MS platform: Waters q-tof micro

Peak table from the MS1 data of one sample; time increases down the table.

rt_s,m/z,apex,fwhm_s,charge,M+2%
299,824.548,1.6e3,3,-,-
299,813.542,1.4e3,1,-,-
299,658.540,6.4e3,3,1,21
299,728.600,5.6e3,2,-,-
299,788.526,2.9e3,3,-,-
299,149.024,1.6e3,9,-,-
299,934.637,1.6e3,2,1,-
299,763.524,1.5e3,5,-,-
300,876.641,1.8e3,2,-,-
300,339.289,1.7e3,5,-,-
300,149.025,1.4e3,3,-,-
300,785.606,1.4e3,2,-,-
300,858.595,5.5e3,2,1,-
300,635.540,4.1e3,2,1,-
300,842.589,2.1e3,1,-,-
300,665.455,2.0e3,6,-,-
300,537.537,3.8e3,2,-,-
300,814.533,2.9e3,2,-,-
300,816.595,2.7e3,2,-,-
300,685.555,2.7e3,2,-,-
300,392.293,2.5e3,3,-,-
300,844.621,1.6e3,1,-,-
300,385.273,1.5e3,1,-,-
300,876.652,2.0e3,4,1,22
300,876.576,1.4e3,2,-,-
300,846.628,6.4e3,3,1,-
300,809.586,6.4e3,4,-,-
300,490.498,2.2e3,1,-,-
300,764.548,2.2e3,5,-,-
300,579.532,2.1e3,2,-,-
300,552.534,1.9e3,3,-,-
301,534.523,6.8e3,3,-,-
301,806.570,5.2e3,2,1,-
301,781.580,3.9e3,2,-,-
301,546.524,2.7e3,3,1,-
301,637.559,2.5e3,2,-,-
301,850.566,3.8e3,4,-,-
301,817.586,3.2e3,3,-,-
301,809.653,1.8e3,6,-,-
301,796.511,1.5e3,2,-,-
302,512.313,9.3e3,3,1,-
302,1080.059,2.9e3,2,-,-
302,862.640,1.6e3,1,-,-
302,598.591,1.5e3,2,-,-
302,364.261,1.1e4,2,1,-
302,578.494,6.5e3,2,1,12
302,389.305,5.6e3,3,-,-
302,733.623,3.0e3,3,-,-
302,613.542,1.4e3,3,-,-
303,578.513,5.2e3,2,-,-
303,784.581,3.1e3,2,-,-
303,851.570,1.8e3,5,-,-
303,816.634,2.5e3,2,-,-
303,742.580,2.2e3,1,-,-
303,864.555,1.5e3,2,-,-
304,766.539,1.2e4,2,-,-
304,792.561,6.4e3,4,1,-
304,606.556,1.7e3,1,-,-
304,816.557,1.7e3,2,-,-
304,810.670,1.7e3,2,-,-
304,766.573,1.0e4,2,-,-
304,812.537,5.3e3,8,-,-
304,809.582,3.4e3,2,-,-
304,786.528,2.8e3,1,1,99
304,793.563,2.7e3,4,-,-
304,839.553,1.6e3,14,-,-
304,811.671,1.5e3,1,-,-
304,860.613,1.0e4,3,1,-
304,876.589,2.1e3,2,-,-
304,877.582,1.4e3,1,-,-
304,585.522,1.4e3,2,-,-
304,842.572,2.4e3,2,1,-
304,762.528,1.8e3,4,-,-
304,846.633,1.6e3,3,-,-
305,846.602,4.1e3,3,1,-
305,864.566,2.8e3,2,-,-
305,814.550,2.5e3,5,1,-
305,810.583,1.9e3,2,-,-
305,714.547,1.5e3,2,-,-
305,813.541,2.6e3,7,-,-
305,810.618,4.3e3,1,-,-
305,832.648,2.4e3,2,1,-
305,606.549,1.6e3,3,-,-
306,848.651,6.5e3,4,1,25
306,825.636,4.4e3,1,-,-
306,837.603,2.4e3,3,-,-
306,842.583,1.6e3,3,-,-
306,763.601,1.6e3,5,-,-
306,806.652,1.5e3,1,-,-
306,811.581,1.5e3,1,-,-
306,706.540,2.2e3,5,1,-
306,828.648,2.2e3,2,-,-
306,604.544,1.7e3,1,-,-
306,806.623,1.4e3,3,-,-
306,888.650,8.9e3,2,1,-
306,836.571,5.8e3,6,-,-
306,817.571,1.5e3,2,-,-
306,1142.889,1.5e3,1,-,-
306,844.620,5.9e3,3,1,-
306,785.563,5.5e3,4,-,-
306,845.617,3.3e3,2,-,-
306,751.609,1.7e3,2,-,-
306,804.654,1.9e3,3,-,-
306,1141.390,1.8e3,4,1,-
307,771.604,7.4e3,2,-,-
307,777.555,2.1e3,3,-,-
307,747.260,1.9e3,3,-,-
307,821.618,1.8e3,2,-,-
307,818.602,8.1e3,3,1,-
307,747.116,2.1e3,3,-,-
307,718.532,5.6e3,4,-,-
307,1128.883,3.6e3,3,1,-
307,1141.887,2.0e3,4,-,-
307,810.635,7.0e3,4,1,-
307,1126.049,4.8e3,2,1,30
307,721.518,2.1e3,2,2,-
307,516.515,6.3e3,3,1,-
307,613.559,1.8e3,2,-,-
307,763.616,1.5e3,2,-,-
308,721.234,1.8e3,2,2,-
308,1115.371,2.5e3,2,2,-
308,721.093,2.4e3,2,-,-
308,804.602,2.3e3,2,-,-
308,757.587,1.7e3,3,-,-
308,811.558,1.4e3,3,-,-
308,816.558,8.6e3,3,1,-
308,653.551,4.0e3,2,1,26
308,1128.376,2.6e3,3,1,21
308,808.633,2.6e3,2,1,-
308,817.584,2.5e3,1,-,-
308,765.572,1.8e3,2,-,-
308,392.784,1.4e3,5,-,-
309,862.630,8.1e3,3,1,-
309,1142.395,1.6e3,1,-,-
309,746.527,2.8e3,4,-,-
309,762.534,1.6e3,3,-,-
309,820.584,1.6e3,1,-,-
309,886.629,2.5e3,3,1,-
310,629.551,1.0e4,3,1,13
310,804.592,8.4e3,3,1,27
310,387.289,1.4e3,3,-,-
310,808.596,6.1e3,5,1,-
310,637.557,3.5e3,3,1,-
310,643.529,3.2e3,2,1,14
310,836.541,1.6e3,4,-,-
310,808.518,1.5e3,3,-,-
310,800.552,9.1e3,3,1,19
310,876.592,5.2e3,3,-,-
310,846.634,1.8e3,5,1,-
310,644.532,1.7e3,3,1,-
310,618.527,1.4e3,3,-,-
311,660.557,1.2e4,3,1,20
311,634.542,8.4e3,3,1,12
311,808.585,8.3e3,3,1,-
311,686.570,3.7e3,4,1,-
311,361.274,3.4e3,3,-,-
311,763.596,2.5e3,2,-,-
311,928.598,1.5e3,3,-,-
311,814.529,1.4e3,3,-,-
311,817.571,1.4e3,3,-,-
311,392.294,8.2e3,3,1,-
311,617.515,3.4e3,3,-,-
311,612.544,3.1e3,3,-,-
311,287.238,1.5e3,3,-,-
312,762.526,2.8e3,4,-,-
312,639.498,2.4e3,2,1,-
312,788.551,2.4e3,2,1,-
312,655.565,1.8e3,5,-,-
312,576.523,1.5e3,2,-,-
312,655.470,1.5e3,3,-,-
312,565.519,1.6e3,3,-,-
312,633.579,1.4e3,4,-,-
312,706.541,1.2e4,3,1,18
312,665.509,3.6e3,4,1,-
312,390.276,2.6e3,4,1,-
312,751.542,2.6e3,4,-,-
312,436.281,1.6e3,3,-,-
312,484.277,1.6e3,1,-,-
312,819.565,1.6e3,2,-,-
312,763.536,1.4e3,3,-,-
313,818.575,4.8e3,1,-,-
313,781.551,2.1e3,2,-,-
313,854.647,1.4e3,1,-,-
313,820.620,1.0e4,4,1,-
313,523.470,5.6e3,3,1,-
313,850.578,4.0e3,3,1,-
313,681.485,2.1e3,4,1,-
313,462.298,4.7e3,3,1,-
313,850.567,3.8e3,2,1,-
313,558.509,2.6e3,2,-,-
313,756.549,2.5e3,3,-,-
313,698.513,2.1e3,1,-,-
313,587.542,1.7e3,2,-,-
313,579.432,1.6e3,3,-,-
313,719.554,1.5e3,3,-,-
313,811.633,8.0e3,1,-,-
313,364.262,7.8e3,3,1,-
313,563.465,5.6e3,3,1,-
313,523.474,5.3e3,2,1,13
313,740.496,2.6e3,2,-,-
